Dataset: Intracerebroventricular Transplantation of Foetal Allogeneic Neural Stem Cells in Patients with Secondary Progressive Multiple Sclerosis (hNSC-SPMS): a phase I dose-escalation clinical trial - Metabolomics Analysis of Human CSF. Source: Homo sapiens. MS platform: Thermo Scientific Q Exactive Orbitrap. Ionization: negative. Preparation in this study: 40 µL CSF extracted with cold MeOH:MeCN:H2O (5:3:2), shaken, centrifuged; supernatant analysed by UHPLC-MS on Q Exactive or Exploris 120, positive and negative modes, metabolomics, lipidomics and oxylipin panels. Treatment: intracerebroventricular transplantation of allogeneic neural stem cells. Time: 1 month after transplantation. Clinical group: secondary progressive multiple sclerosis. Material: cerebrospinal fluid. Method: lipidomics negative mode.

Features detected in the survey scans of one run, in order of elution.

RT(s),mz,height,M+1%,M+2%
27,218.0933,2.3e4,-,-
27,230.1045,1.8e4,-,-
27,170.0927,1.3e4,-,-
28,299.0066,3.9e4,-,-
28,158.0714,1.4e4,-,-
28,258.1360,1.3e4,-,-
28,178.9775,1.2e4,-,-
29,294.9925,1.2e4,-,-
29,343.2129,1.1e4,-,-
29,130.0399,3.2e4,-,-
29,144.0557,2.0e4,-,-
29,131.0352,1.4e4,-,-
29,178.9720,1.3e4,-,-
30,251.1514,1.5e4,-,-
31,225.0617,7.8e4,-,-
31,583.2569,2.8e4,-,-
31,249.1357,2.5e4,-,-
31,305.1623,1.2e4,-,-
31,328.9286,1.2e4,-,-
31,279.1467,9.7e3,-,-
31,281.1510,9.3e3,-,-
31,324.9247,2.1e4,-,-
31,323.9266,2.0e4,-,-
31,273.1361,2.0e4,-,-
31,152.9672,1.9e4,-,-
31,200.0824,1.7e4,-,-
31,320.9275,1.5e4,-,-
31,308.9305,1.4e4,-,-
31,186.0667,1.0e4,-,-
31,150.9879,6.0e4,-,-
31,209.0667,3.9e4,-,-
31,162.0664,3.7e4,-,-
31,310.9314,2.1e4,-,-
31,134.0349,1.7e4,-,-
31,304.9327,1.5e4,-,-
31,138.0186,1.2e4,-,-
31,235.1089,1.2e4,-,-
32,326.9265,3.0e4,-,-
32,247.0314,1.7e4,-,-
32,325.9267,1.3e4,-,-
